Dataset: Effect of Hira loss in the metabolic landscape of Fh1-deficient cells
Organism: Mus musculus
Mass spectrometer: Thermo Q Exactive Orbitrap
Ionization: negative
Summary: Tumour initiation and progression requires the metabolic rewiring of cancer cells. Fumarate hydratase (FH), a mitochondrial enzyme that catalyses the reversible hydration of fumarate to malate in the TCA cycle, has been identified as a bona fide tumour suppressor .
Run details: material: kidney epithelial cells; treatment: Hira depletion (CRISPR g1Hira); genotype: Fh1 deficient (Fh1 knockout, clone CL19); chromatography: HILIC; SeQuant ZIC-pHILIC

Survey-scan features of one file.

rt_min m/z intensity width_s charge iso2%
1.60 201.077 7.0e5 23 - -
1.60 187.061 6.7e5 22 - -
1.60 140.096 6.1e5 8 - -
1.60 156.067 5.9e5 7 - -
1.60 579.335 4.6e5 6 1 -
1.60 123.902 4.0e5 64 - -
1.60 153.072 4.0e5 6 - -
1.60 102.056 3.5e5 32 - -
1.60 263.114 3.5e5 5 - -
1.60 259.083 3.4e5 16 - -
1.60 138.086 3.3e5 6 - -
1.60 258.146 3.0e5 3 - -
1.60 155.035 3.0e5 8 - -
1.60 203.057 2.4e5 20 - -
1.60 242.104 2.4e5 21 - -
1.60 271.120 2.4e5 7 - -
1.60 257.067 2.2e5 16 - -
1.60 299.114 2.1e5 10 - -
1.60 283.083 1.9e5 16 - -
1.60 205.065 1.8e5 9 - -
1.60 245.067 1.6e5 16 - -
1.60 136.071 1.5e5 5 - -
1.60 227.990 1.5e5 10 - -
1.60 181.070 1.5e5 5 - -
1.60 324.146 1.4e5 9 - -
1.60 277.109 1.4e5 7 - -
1.60 172.062 1.3e5 30 - -
1.60 237.092 1.1e5 23 - -
1.62 217.120 4.0e5 8 - -
1.62 85.029 3.7e5 74 - -
1.62 191.020 2.8e5 17 - -
1.62 187.109 2.7e5 8 - -
1.62 201.041 2.5e5 18 - -
1.62 366.167 2.5e5 6 - -
1.62 308.058 1.7e5 20 - -
1.62 281.060 1.3e5 5 - -
1.64 240.088 6.5e5 16 - -
1.64 176.039 6.0e5 8 - -
1.64 244.120 5.0e5 18 - -
1.64 306.077 2.7e5 21 - -
1.64 394.171 2.7e5 9 - -
1.64 208.066 2.7e5 10 - -
1.64 201.088 2.3e5 7 - -
1.64 127.040 2.2e5 16 - -
1.64 170.046 1.8e5 12 - -
1.64 219.088 1.6e5 6 - -
1.64 94.993 1.5e5 19 - -
1.64 272.115 1.2e5 19 - -
1.66 189.041 3.8e5 22 - -
1.66 255.088 2.3e5 18 - -
1.66 328.141 1.5e5 14 - -
1.66 145.014 1.4e5 19 - -
1.66 326.125 1.2e5 15 - -
1.66 358.118 1.1e5 3 - -
1.66 283.008 1.0e5 9 - -
1.66 826.561 1.0e5 9 - -
1.68 96.970 7.4e5 25 - -
1.68 289.088 5.2e5 17 1 -
1.68 409.109 3.2e5 23 1 -
1.68 189.077 2.5e5 22 - -
1.68 175.062 2.3e5 18 - -
1.68 146.083 1.9e5 10 - -
1.68 111.009 1.5e5 20 - -
1.68 110.072 1.3e5 23 - -
1.68 118.918 1.2e5 24 - -
1.68 854.593 1.1e5 14 - -
1.68 117.056 8.4e4 20 - -
1.68 244.100 8.3e4 7 - -
1.70 281.100 9.7e5 9 - -
1.70 187.007 6.0e5 16 - -
1.70 165.020 5.5e5 28 - -
1.70 88.040 3.0e5 15 - -
1.70 329.125 2.5e5 20 - -
1.70 266.741 1.6e5 14 - -
1.70 99.056 1.6e5 23 - -
1.70 256.087 1.5e5 24 - -
1.70 285.099 1.3e5 17 - -
1.70 114.056 1.1e5 20 - -
1.70 166.045 1.0e5 17 - -
1.70 724.528 7.5e4 8 - -
1.71 105.960 4.6e5 3 - -
1.71 322.078 2.5e5 8 - -
1.71 317.082 1.8e5 21 - -
1.71 298.030 1.6e5 8 - -
1.71 268.740 1.4e5 13 - -
1.71 300.028 1.3e5 9 - -
1.71 244.131 1.1e5 10 - -
1.71 120.046 9.5e4 17 - -
1.71 832.572 8.8e4 12 - -
1.71 321.081 8.1e4 7 - -
1.71 313.094 7.6e4 15 - -
1.73 392.070 1.8e5 12 - -
1.73 144.067 1.5e5 15 - -
1.73 140.036 1.0e5 22 - -
1.73 164.072 1.0e5 12 - -
1.73 166.062 9.6e4 6 - -
1.73 196.073 9.4e4 9 - -
1.73 247.083 8.5e4 10 - -
1.73 228.052 8.5e4 23 - -
1.73 231.051 7.5e4 19 - -
